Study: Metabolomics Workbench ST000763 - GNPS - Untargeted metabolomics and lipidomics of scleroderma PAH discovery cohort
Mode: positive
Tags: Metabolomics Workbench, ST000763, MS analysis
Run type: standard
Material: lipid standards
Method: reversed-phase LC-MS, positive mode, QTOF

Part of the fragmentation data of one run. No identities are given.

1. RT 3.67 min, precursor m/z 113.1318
69.046 -> 100
71.945 -> 85
85.063 -> 18
85.077 -> 37

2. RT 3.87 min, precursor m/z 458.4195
88.076 -> 2
88.113 -> 100
155.030 -> 3
173.041 -> 6
174.044 -> 2
180.985 -> 1
285.167 -> 3
286.166 -> 6
315.186 -> 2
338.199 -> 1
397.291 -> 9
398.295 -> 50
416.280 -> 1
416.310 -> 3
423.226 -> 2
423.377 -> 2
441.314 -> 1
458.420 -> 83

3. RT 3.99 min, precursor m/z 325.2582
84.083 -> 7
86.099 -> 5
88.114 -> 100
100.108 -> 4
154.102 -> 3
155.079 -> 4
180.174 -> 28
181.062 -> 8
182.130 -> 4
196.141 -> 4
197.130 -> 4
208.169 -> 58
220.968 -> 6
223.110 -> 14
224.108 -> 6
224.141 -> 12
226.177 -> 9
238.155 -> 20
241.099 -> 5
242.187 -> 17
264.953 -> 4
266.187 -> 3
280.094 -> 4
283.177 -> 10
283.199 -> 6
307.203 -> 4
307.236 -> 4
308.256 -> 24

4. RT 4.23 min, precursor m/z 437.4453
88.113 -> 100
100.113 -> 4
113.133 -> 3
149.023 -> 29
150.029 -> 10
167.032 -> 5
168.034 -> 3
184.908 -> 2
210.180 -> 3
279.162 -> 2
280.165 -> 3
313.881 -> 1
315.336 -> 1
336.212 -> 1
336.234 -> 2
338.335 -> 1
350.238 -> 2
350.345 -> 22
354.193 -> 2
354.205 -> 1
377.253 -> 2
391.284 -> 5
392.288 -> 37
393.822 -> 2
396.291 -> 2
419.248 -> 1
420.317 -> 4
437.446 -> 84

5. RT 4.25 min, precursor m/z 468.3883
88.114 -> 4
89.062 -> 7
100.110 -> 1
102.128 -> 1
133.086 -> 10
149.023 -> 2
150.025 -> 1
177.113 -> 6
195.121 -> 2
221.145 -> 2
228.900 -> 2
239.148 -> 3
283.173 -> 54
346.833 -> 1
381.219 -> 3
381.252 -> 2
381.283 -> 2
385.240 -> 1
392.273 -> 1
392.293 -> 3
415.323 -> 1
427.271 -> 2
427.292 -> 3
433.329 -> 2
433.394 -> 3
451.361 -> 22
451.446 -> 2
468.386 -> 100

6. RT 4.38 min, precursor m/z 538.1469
191.000 -> 3
207.032 -> 49
223.063 -> 100
225.042 -> 1
265.017 -> 2
281.050 -> 98
297.081 -> 14
299.060 -> 17
341.016 -> 1
415.035 -> 1
475.894 -> 3
503.109 -> 9
521.116 -> 45
538.143 -> 51

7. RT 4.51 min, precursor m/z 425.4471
88.076 -> 4
88.113 -> 100
102.129 -> 6
149.021 -> 1
239.148 -> 3
240.151 -> 3
327.286 -> 3
338.208 -> 2
338.340 -> 1
407.258 -> 3
408.338 -> 3
425.446 -> 32

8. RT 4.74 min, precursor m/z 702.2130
73.049 -> 1
147.065 -> 1
149.043 -> 1
207.033 -> 3
221.083 -> 1
223.063 -> 11
266.998 -> 9
281.050 -> 15
297.083 -> 7
315.095 -> 2
324.985 -> 1
341.018 -> 20
355.068 -> 54
371.101 -> 45
389.113 -> 1
415.032 -> 1
429.088 -> 35
445.119 -> 32
463.128 -> 2
503.106 -> 2
519.139 -> 3
651.145 -> 2
667.173 -> 10
685.185 -> 2
702.209 -> 100

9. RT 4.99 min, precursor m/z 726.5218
88.116 -> 2
101.109 -> 3
102.129 -> 9
128.951 -> 2
335.124 -> 24
336.131 -> 22
336.329 -> 3
413.260 -> 3
413.274 -> 9
414.273 -> 15
465.358 -> 1
466.355 -> 1
466.366 -> 3
540.721 -> 1
556.914 -> 2
579.846 -> 2
592.785 -> 1
602.702 -> 2
602.771 -> 2
602.827 -> 2
620.813 -> 3
664.777 -> 3
664.803 -> 1
664.854 -> 2
664.887 -> 1
666.810 -> 2
709.387 -> 5
726.528 -> 100

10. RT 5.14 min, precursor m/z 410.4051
57.073 -> 3
59.063 -> 17
71.086 -> 3
72.091 -> 1
88.113 -> 5
102.130 -> 1
113.132 -> 3
114.137 -> 2
149.023 -> 61
150.026 -> 58
151.029 -> 34
167.033 -> 7
168.038 -> 9
169.040 -> 5
262.153 -> 2
262.984 -> 1
263.155 -> 2
280.161 -> 6
281.163 -> 10
323.207 -> 5
351.344 -> 4
392.285 -> 3
393.290 -> 100
410.409 -> 33

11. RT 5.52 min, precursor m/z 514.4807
88.113 -> 80
102.131 -> 1
329.201 -> 2
413.266 -> 12
497.350 -> 2
514.480 -> 100

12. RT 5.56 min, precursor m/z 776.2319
207.022 -> 1
221.085 -> 1
223.056 -> 3
267.001 -> 2
281.052 -> 11
297.079 -> 4
297.096 -> 1
341.020 -> 7
355.069 -> 30
371.097 -> 34
389.107 -> 2
415.046 -> 1
429.085 -> 16
445.116 -> 13
503.105 -> 12
519.115 -> 2
519.151 -> 2
591.357 -> 5
610.068 -> 1
714.070 -> 2
714.149 -> 1
714.251 -> 1
714.723 -> 1
716.097 -> 1
716.265 -> 3
716.455 -> 9
741.183 -> 12
776.226 -> 100

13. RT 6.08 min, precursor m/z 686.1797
147.066 -> 1
149.021 -> 1
207.034 -> 4
223.063 -> 10
225.038 -> 1
248.981 -> 1
250.967 -> 1
267.000 -> 6
281.050 -> 20
297.082 -> 7
299.056 -> 1
341.013 -> 4
353.944 -> 1
355.069 -> 57
371.099 -> 36
373.079 -> 5
391.284 -> 1
413.264 -> 1
429.085 -> 14
431.083 -> 1
431.111 -> 1
447.103 -> 2
489.060 -> 1
635.367 -> 1
669.138 -> 2
669.502 -> 2
686.179 -> 100

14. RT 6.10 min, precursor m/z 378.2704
57.078 -> 3
86.096 -> 4
91.053 -> 2
98.982 -> 1
104.106 -> 1
107.085 -> 1
118.920 -> 4
136.926 -> 1
149.023 -> 3
162.949 -> 26
184.080 -> 5
222.021 -> 14
257.963 -> 1
257.977 -> 1
264.270 -> 11
279.087 -> 3
295.178 -> 3
297.008 -> 2
343.096 -> 4
369.262 -> 43
369.767 -> 8
378.274 -> 100

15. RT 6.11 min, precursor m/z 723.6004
86.100 -> 1
185.077 -> 1
510.516 -> 2
534.528 -> 2
540.532 -> 14
591.384 -> 1
664.518 -> 23
723.595 -> 100

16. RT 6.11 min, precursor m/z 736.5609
264.269 -> 1
294.279 -> 2
469.804 -> 2
516.513 -> 7
534.522 -> 7
535.541 -> 1
696.462 -> 3
707.025 -> 6
707.524 -> 2
734.216 -> 1
736.561 -> 100

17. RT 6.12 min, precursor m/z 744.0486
184.071 -> 1
264.263 -> 1
294.276 -> 2
360.992 -> 1
438.736 -> 1
477.287 -> 6
516.515 -> 7
517.529 -> 1
532.259 -> 1
534.528 -> 6
535.532 -> 2
560.501 -> 1
652.508 -> 1
705.523 -> 1
711.416 -> 1
711.459 -> 1
712.445 -> 1
714.512 -> 3
715.005 -> 3
726.477 -> 1
735.020 -> 1
735.052 -> 2
735.576 -> 2
741.677 -> 1
744.051 -> 100

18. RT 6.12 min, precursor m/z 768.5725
88.113 -> 11
378.269 -> 2
556.510 -> 3
573.401 -> 1
680.444 -> 1
680.491 -> 6
680.535 -> 2
737.024 -> 1
737.054 -> 3
737.085 -> 3
739.567 -> 13
740.573 -> 3
768.577 -> 100

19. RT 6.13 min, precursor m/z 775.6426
184.073 -> 23
699.582 -> 1
717.588 -> 100
775.642 -> 16

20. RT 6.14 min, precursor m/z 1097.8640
556.506 -> 5
680.495 -> 16
681.502 -> 1
739.570 -> 100
740.573 -> 10
1097.860 -> 58

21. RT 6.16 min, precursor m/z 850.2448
207.033 -> 1
221.082 -> 1
223.064 -> 3
266.998 -> 3
281.051 -> 8
297.082 -> 3
341.016 -> 9
355.070 -> 33
371.100 -> 26
389.115 -> 1
415.038 -> 1
429.087 -> 13
445.120 -> 15
463.127 -> 1
503.107 -> 4
519.140 -> 3
577.127 -> 3
593.155 -> 1
680.499 -> 1
739.569 -> 3
740.570 -> 1
799.181 -> 1
815.215 -> 13
850.248 -> 100

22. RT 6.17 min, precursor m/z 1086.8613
104.110 -> 1
184.073 -> 15
556.493 -> 5
556.520 -> 3
557.511 -> 1
680.503 -> 10
680.521 -> 4
681.501 -> 2
717.588 -> 100
718.586 -> 5
718.616 -> 3
739.566 -> 100
740.573 -> 30
741.586 -> 4
755.552 -> 2
824.548 -> 1
824.564 -> 2
825.569 -> 2
993.326 -> 2
1003.914 -> 2
1024.817 -> 2
1025.482 -> 3
1025.909 -> 1
1046.071 -> 2
1066.060 -> 2
1086.848 -> 14
1086.875 -> 30

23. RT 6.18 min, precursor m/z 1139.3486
104.111 -> 11
681.516 -> 7
739.573 -> 83
740.545 -> 18
740.580 -> 14
742.599 -> 12
780.543 -> 7
954.546 -> 8
1015.483 -> 22
1017.427 -> 8
1017.539 -> 8
1017.580 -> 8
1047.407 -> 8
1077.389 -> 21
1077.476 -> 36
1077.532 -> 11
1078.497 -> 11
1079.433 -> 19
1079.487 -> 8
1108.140 -> 11
1108.424 -> 8
1109.084 -> 6
1109.348 -> 11
1109.479 -> 17
1109.611 -> 11
1119.029 -> 11
1119.343 -> 8
1139.338 -> 100

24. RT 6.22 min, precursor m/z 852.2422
223.069 -> 4
267.000 -> 2
281.052 -> 6
282.052 -> 3
283.052 -> 2
341.009 -> 3
341.028 -> 2
342.016 -> 3
343.019 -> 2
355.070 -> 11
356.071 -> 6
357.067 -> 11
371.105 -> 11
372.099 -> 7
373.097 -> 9
430.087 -> 4
431.083 -> 7
445.118 -> 6
446.126 -> 4
447.121 -> 10
739.568 -> 2
740.581 -> 6
792.481 -> 3
792.510 -> 6
817.205 -> 6
817.226 -> 5
835.228 -> 4
852.246 -> 100

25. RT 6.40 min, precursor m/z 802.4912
223.972 -> 5
389.177 -> 1
445.200 -> 8
463.209 -> 1
532.233 -> 12
550.212 -> 1
579.526 -> 2
715.456 -> 29
802.492 -> 100

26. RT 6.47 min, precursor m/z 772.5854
184.076 -> 1
329.299 -> 2
579.530 -> 4
580.536 -> 11
581.536 -> 71
582.545 -> 34
583.547 -> 100
754.581 -> 2
755.520 -> 3
755.561 -> 13
755.615 -> 1
770.106 -> 1
772.582 -> 39

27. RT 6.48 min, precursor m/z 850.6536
100.113 -> 3
327.290 -> 1
579.533 -> 21
789.493 -> 1
790.496 -> 14
850.651 -> 100

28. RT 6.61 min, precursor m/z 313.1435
59.063 -> 1
65.041 -> 1
88.115 -> 2
91.055 -> 65
149.022 -> 100
170.112 -> 1
183.101 -> 1
205.086 -> 31
239.071 -> 2
255.180 -> 1
269.038 -> 1
295.204 -> 2
296.130 -> 1
313.144 -> 47

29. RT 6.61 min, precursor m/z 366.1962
88.114 -> 49
139.011 -> 2
149.021 -> 1
152.071 -> 1
163.088 -> 1
180.075 -> 1
181.050 -> 2
201.046 -> 10
223.107 -> 3
239.150 -> 1
265.115 -> 1
279.093 -> 100
279.182 -> 3
282.185 -> 3
284.292 -> 1
324.201 -> 4
331.254 -> 2
331.262 -> 2
348.967 -> 1
349.297 -> 18
366.196 -> 32

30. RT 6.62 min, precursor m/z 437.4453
84.083 -> 4
88.113 -> 100
89.118 -> 3
102.128 -> 1
121.098 -> 1
149.023 -> 17
150.028 -> 7
167.037 -> 7
168.030 -> 2
207.103 -> 4
210.189 -> 2
256.955 -> 2
261.151 -> 3
279.158 -> 3
292.197 -> 2
336.188 -> 8
349.245 -> 3
350.173 -> 2
350.207 -> 3
350.225 -> 14
350.335 -> 16
354.201 -> 5
378.204 -> 2
391.272 -> 2
391.293 -> 2
392.285 -> 23
420.319 -> 8
437.447 -> 79

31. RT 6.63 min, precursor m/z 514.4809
88.114 -> 100
289.126 -> 3
297.267 -> 6
413.268 -> 47
413.289 -> 8
414.270 -> 2
431.184 -> 2
436.967 -> 1
497.396 -> 4
497.477 -> 6
514.477 -> 87

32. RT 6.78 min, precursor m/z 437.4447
59.060 -> 2
71.088 -> 1
84.081 -> 2
88.113 -> 100
89.119 -> 3
102.130 -> 1
149.021 -> 14
150.025 -> 8
167.032 -> 3
256.961 -> 4
278.223 -> 1
279.164 -> 2
280.162 -> 5
307.210 -> 1
336.139 -> 1
350.345 -> 19
354.218 -> 4
354.237 -> 1
377.194 -> 1
377.216 -> 2
377.237 -> 1
377.322 -> 2
391.282 -> 4
392.290 -> 21
402.296 -> 1
420.310 -> 8
420.341 -> 2
437.447 -> 86

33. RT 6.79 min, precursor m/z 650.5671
88.113 -> 21
89.116 -> 1
102.130 -> 1
227.080 -> 1
413.260 -> 2
492.787 -> 1
508.854 -> 1
528.918 -> 1
544.779 -> 1
562.395 -> 7
563.399 -> 31
570.453 -> 1
590.895 -> 1
650.569 -> 100

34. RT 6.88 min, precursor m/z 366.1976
84.084 -> 1
88.114 -> 51
149.021 -> 1
181.060 -> 3
195.107 -> 1
201.045 -> 14
223.108 -> 4
257.209 -> 1
265.134 -> 2
265.166 -> 2
279.094 -> 100
279.177 -> 1
282.178 -> 3
283.133 -> 1
283.180 -> 2
306.153 -> 1
307.169 -> 1
349.221 -> 2
349.295 -> 3
366.203 -> 36

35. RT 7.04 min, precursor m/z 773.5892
146.982 -> 2
184.073 -> 18
492.346 -> 2
579.532 -> 3
601.517 -> 8
602.523 -> 1
725.507 -> 16
726.514 -> 2
762.600 -> 100
763.602 -> 17
773.588 -> 15

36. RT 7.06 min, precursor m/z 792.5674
368.317 -> 1
492.343 -> 3
579.530 -> 1
601.508 -> 2
602.512 -> 1
607.566 -> 100
725.513 -> 4
741.481 -> 3
762.607 -> 1
774.105 -> 2
784.582 -> 21
785.585 -> 5
792.573 -> 62

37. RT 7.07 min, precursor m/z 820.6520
184.074 -> 11
762.599 -> 100
820.653 -> 20

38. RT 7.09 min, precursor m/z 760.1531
184.066 -> 81
209.071 -> 26
209.085 -> 17
355.077 -> 11
574.525 -> 100
683.435 -> 31
683.464 -> 31

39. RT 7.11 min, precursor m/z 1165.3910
534.525 -> 1
535.529 -> 2
536.548 -> 1
552.540 -> 1
553.530 -> 1
554.540 -> 1
601.514 -> 4
611.596 -> 5
612.598 -> 5
613.606 -> 3
614.456 -> 2
725.490 -> 3
725.509 -> 8
784.582 -> 100
785.584 -> 18
1106.102 -> 1
1135.529 -> 2
1165.375 -> 91

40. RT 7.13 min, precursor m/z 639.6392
88.114 -> 66
252.269 -> 1
264.269 -> 9
282.278 -> 1
516.514 -> 2
534.523 -> 31
552.534 -> 13
639.638 -> 100

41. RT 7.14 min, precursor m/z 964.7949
413.265 -> 19
574.516 -> 100
964.791 -> 49

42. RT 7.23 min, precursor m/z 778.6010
59.064 -> 2
371.318 -> 1
473.327 -> 1
579.535 -> 50
720.554 -> 30
743.619 -> 2
778.606 -> 100

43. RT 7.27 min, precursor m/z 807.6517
88.114 -> 2
579.532 -> 100
580.541 -> 1
720.554 -> 69
722.477 -> 3
744.456 -> 5
807.657 -> 76

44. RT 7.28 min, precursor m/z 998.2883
281.050 -> 4
341.018 -> 5
355.070 -> 14
371.103 -> 17
429.088 -> 12
445.125 -> 9
503.104 -> 5
764.526 -> 2
765.547 -> 2
766.541 -> 1
877.374 -> 2
913.426 -> 8
913.459 -> 1
913.495 -> 2
918.330 -> 2
938.418 -> 7
938.502 -> 2
954.483 -> 4
962.385 -> 1
962.510 -> 1
963.232 -> 9
963.285 -> 2
967.407 -> 2
967.506 -> 1
967.967 -> 1
968.428 -> 1
978.431 -> 1
998.286 -> 100

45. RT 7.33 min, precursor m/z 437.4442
88.114 -> 88
149.021 -> 8
150.030 -> 1
256.960 -> 5
350.352 -> 11
392.288 -> 7
437.448 -> 100

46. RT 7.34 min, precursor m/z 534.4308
55.023 -> 3
88.113 -> 6
89.006 -> 2
117.018 -> 3
143.017 -> 10
143.117 -> 2
143.155 -> 3
144.019 -> 4
144.159 -> 2
145.013 -> 15
163.027 -> 2
252.269 -> 6
264.269 -> 74
282.279 -> 11
294.271 -> 2
329.216 -> 5
330.219 -> 10
331.215 -> 24
349.224 -> 2
369.019 -> 2
397.042 -> 3
439.124 -> 4
447.280 -> 2
504.509 -> 5
516.515 -> 9
517.233 -> 3
517.323 -> 3
517.412 -> 100

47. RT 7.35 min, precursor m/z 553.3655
252.267 -> 3
253.274 -> 4
264.269 -> 36
265.273 -> 35
270.279 -> 1
282.280 -> 5
283.281 -> 4
505.496 -> 2
505.529 -> 2
517.492 -> 2
517.519 -> 10
534.537 -> 1
535.527 -> 100
535.589 -> 1
551.610 -> 1
553.367 -> 47

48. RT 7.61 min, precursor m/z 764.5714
101.109 -> 1
102.129 -> 15
551.327 -> 1
579.534 -> 26
663.454 -> 2
764.571 -> 100

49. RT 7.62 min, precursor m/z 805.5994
141.135 -> 1
143.119 -> 5
143.154 -> 100
302.148 -> 1
413.267 -> 38
414.269 -> 60
415.273 -> 30
415.412 -> 2
743.442 -> 4
743.466 -> 11
743.776 -> 2
744.438 -> 2
745.446 -> 3
745.479 -> 4
745.502 -> 3
745.539 -> 2
783.746 -> 2

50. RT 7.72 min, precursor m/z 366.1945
88.114 -> 47
102.128 -> 2
145.069 -> 1
201.049 -> 12
223.108 -> 4
223.174 -> 1
265.125 -> 2
279.092 -> 100
282.184 -> 4
283.214 -> 2
324.200 -> 2
331.245 -> 1
331.256 -> 1
331.272 -> 2
349.245 -> 2
349.297 -> 5

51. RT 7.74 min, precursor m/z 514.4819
83.089 -> 1
88.113 -> 81
89.061 -> 3
100.113 -> 1
102.131 -> 1
123.092 -> 3
124.092 -> 4
301.140 -> 3
413.266 -> 54
465.461 -> 4
479.278 -> 2
496.845 -> 5
496.894 -> 4
497.458 -> 5
514.479 -> 100
